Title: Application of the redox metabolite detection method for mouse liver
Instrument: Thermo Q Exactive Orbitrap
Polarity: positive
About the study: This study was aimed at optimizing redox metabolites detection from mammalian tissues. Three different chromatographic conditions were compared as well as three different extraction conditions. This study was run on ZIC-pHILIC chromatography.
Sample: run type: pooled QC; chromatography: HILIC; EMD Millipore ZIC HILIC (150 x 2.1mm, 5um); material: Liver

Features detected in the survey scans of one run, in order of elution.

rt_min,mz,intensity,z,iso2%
9.90,177.091,3.9e4,-,-
9.90,721.045,3.2e4,-,-
9.90,270.005,3.1e4,-,-
9.90,106.086,3.0e4,-,-
9.90,280.162,3.0e4,-,-
9.90,112.112,2.4e4,-,-
9.90,278.269,2.4e4,-,-
9.90,214.059,2.3e4,-,-
9.90,445.120,2.2e4,-,-
9.90,533.387,2.1e4,-,-
9.90,103.956,2.0e4,-,-
9.90,204.123,2.0e4,-,-
9.90,293.174,2.0e4,-,-
9.90,141.066,2.0e4,-,-
9.90,116.016,1.8e4,-,-
9.93,345.034,5.7e4,-,-
9.93,232.959,5.3e4,-,-
9.93,294.962,4.8e4,-,-
9.93,404.962,4.4e4,-,-
9.93,294.924,4.3e4,-,-
9.93,382.981,4.2e4,-,-
9.93,278.959,4.0e4,-,-
9.93,306.129,3.8e4,-,-
9.93,388.986,3.1e4,-,-
9.93,426.945,2.7e4,-,-
9.93,144.102,2.3e4,-,-
9.93,561.012,2.0e4,-,-
9.93,122.096,1.9e4,-,-
9.96,272.942,6.1e4,-,-
9.96,367.016,4.6e4,-,-
9.96,256.965,4.4e4,-,-
9.96,277.043,4.1e4,-,-
9.96,320.958,3.7e4,-,-
9.96,314.147,2.7e4,-,-
9.96,250.960,2.7e4,-,-
9.96,258.011,2.4e4,-,-
9.96,194.175,1.9e4,-,-
9.98,236.017,3.1e4,-,-
9.98,116.002,2.4e4,-,-
10.01,298.976,4.7e4,-,-
10.01,274.990,4.5e4,-,-
10.01,180.159,2.5e4,-,-
10.01,405.299,2.4e4,-,-
10.01,237.170,2.1e4,-,-
10.04,113.107,6.4e4,-,-
10.04,519.039,3.7e4,-,-
10.04,491.032,3.2e4,-,-
10.04,143.082,2.6e4,-,-
10.04,362.210,2.6e4,-,-
10.04,131.086,2.3e4,-,-
10.04,125.107,2.0e4,-,-
10.08,472.001,4.9e4,-,-
10.08,184.980,3.8e4,-,-
10.08,631.073,3.3e4,-,-
10.08,422.035,2.9e4,-,-
10.11,138.055,6.4e4,-,-
10.11,162.998,3.6e4,-,-
10.11,287.221,3.3e4,-,-
10.11,405.009,3.3e4,-,-
10.11,97.028,3.0e4,-,-
10.11,404.016,2.7e4,-,-
10.11,360.150,2.7e4,-,-
10.15,674.034,4.9e4,-,-
10.15,390.988,4.1e4,-,-
10.15,213.016,3.5e4,-,-
10.15,249.063,3.2e4,-,-
10.15,144.987,2.6e4,-,-
10.15,212.043,2.4e4,-,-
10.15,210.196,2.3e4,-,-
10.15,512.415,2.3e4,-,-
10.15,668.019,2.3e4,-,-
10.15,170.118,2.0e4,-,-
10.15,142.948,1.9e4,-,-
10.15,309.227,1.9e4,-,-
10.15,159.138,1.8e4,-,-
10.15,218.896,1.8e4,-,-
10.19,174.998,4.9e4,-,-
10.19,357.122,4.8e4,-,-
10.19,511.096,4.7e4,-,-
10.19,332.999,2.6e4,-,-
10.19,759.221,2.4e4,-,-
10.19,166.064,2.3e4,-,-
10.19,166.098,2.2e4,-,-
10.19,464.144,2.2e4,-,-
10.19,173.154,2.2e4,-,-
10.22,236.998,3.4e4,-,-
10.22,612.181,2.1e4,-,-
10.22,317.149,1.8e4,-,-
10.22,160.181,1.8e4,-,-
10.22,88.112,1.5e4,-,-
10.26,156.987,4.1e4,-,-
10.26,132.102,2.9e4,-,-
10.26,557.246,2.6e4,-,-
10.26,573.491,2.6e4,-,-
10.26,153.128,1.9e4,-,-
10.26,472.340,1.7e4,-,-
10.30,127.075,2.6e4,-,-
10.30,171.959,2.5e4,-,-
10.30,154.086,2.0e4,-,-
10.33,180.044,4.3e4,-,-
10.33,322.910,3.0e4,-,-
10.33,374.063,3.0e4,-,-
10.33,361.366,2.8e4,-,-
10.33,417.040,2.7e4,-,-
10.33,131.118,2.7e4,-,-
10.33,166.107,2.5e4,-,-
10.33,181.122,2.1e4,-,-
10.33,197.154,2.0e4,-,-
10.33,115.075,1.9e4,-,-
10.37,124.041,3.4e4,-,-
10.37,240.142,2.9e4,-,-
10.37,203.223,2.9e4,-,-
10.37,340.393,2.8e4,-,-
10.37,488.300,2.6e4,-,-
10.37,172.097,2.4e4,-,-
10.37,143.082,2.3e4,-,-
10.37,520.436,2.3e4,-,-
10.37,124.059,2.1e4,-,-
10.37,191.128,2.0e4,-,-
10.37,116.107,2.0e4,-,-
10.37,182.165,1.9e4,-,-
10.37,112.112,1.9e4,-,-
10.41,120.972,5.4e4,-,-
10.41,415.000,3.5e4,-,-
10.41,168.138,2.9e4,-,-
10.41,212.986,2.5e4,-,-
10.41,344.892,2.2e4,-,-
10.41,308.279,2.1e4,-,-
10.41,127.112,2.0e4,-,-
10.41,211.169,2.0e4,-,-
10.41,340.267,1.9e4,-,-
10.44,242.914,3.6e4,-,-
10.44,358.980,3.3e4,-,-
10.44,195.974,3.0e4,-,-
10.44,305.268,2.0e4,-,-
10.44,182.024,1.8e4,-,-
10.44,240.096,1.8e4,-,-
10.44,340.882,1.7e4,-,-
10.48,140.959,3.4e4,-,-
10.48,244.933,3.1e4,-,-
10.48,125.038,3.0e4,-,-
10.48,180.159,2.4e4,-,-
10.48,374.903,2.3e4,-,-
10.48,230.140,2.2e4,-,-
10.52,220.920,2.9e4,-,-
10.52,157.134,2.9e4,-,-
10.52,211.952,2.8e4,-,-
10.52,394.352,2.7e4,-,-
10.52,226.097,2.5e4,-,-
10.52,250.051,2.5e4,-,-
10.52,75.094,2.0e4,-,-
10.52,170.925,1.9e4,-,-
10.52,247.226,1.7e4,-,-
10.52,577.413,1.5e4,-,-
10.55,164.008,5.1e4,-,-
10.55,166.098,2.5e4,-,-
10.55,109.101,2.5e4,-,-
10.59,142.026,6.8e4,-,-
10.59,185.990,6.3e4,-,-
10.59,232.140,4.0e4,-,-
10.59,197.008,3.3e4,-,-
10.59,304.937,2.9e4,-,-
10.59,207.972,2.8e4,-,-
10.59,217.107,2.6e4,-,-
10.59,346.041,2.5e4,-,-
10.59,116.002,2.3e4,-,-
10.59,266.914,2.3e4,-,-
10.63,178.993,6.4e4,-,-
10.63,324.059,6.1e4,-,-
10.63,200.975,4.2e4,-,-
10.63,125.038,3.6e4,-,-
10.63,239.014,3.3e4,-,-
10.63,289.273,2.1e4,-,-
10.63,685.201,2.0e4,-,-
10.63,141.066,1.8e4,-,-
10.66,374.129,5.3e4,-,-
10.66,573.491,3.0e4,-,-
10.66,186.149,2.6e4,-,-
10.70,335.073,4.8e4,-,-
10.70,379.084,3.9e4,-,-
10.70,758.220,3.3e4,-,-
10.70,229.235,3.3e4,-,-
10.70,322.910,3.0e4,-,-
10.70,139.075,2.3e4,-,-
10.70,297.058,2.3e4,-,-
10.70,445.119,2.3e4,-,-
10.70,194.175,2.2e4,-,-
10.70,112.112,2.0e4,-,-
10.70,614.482,1.7e4,-,-
10.70,202.069,1.6e4,-,-
10.70,194.154,1.4e4,-,-
10.74,218.984,4.8e4,-,-
10.74,493.350,3.7e4,-,-
10.74,98.984,3.7e4,-,-
10.74,631.149,2.7e4,-,-
10.74,236.113,2.6e4,-,-
10.74,326.982,2.6e4,-,-
10.74,340.267,2.5e4,-,-
10.74,173.154,2.4e4,-,-
10.74,374.062,2.1e4,-,-
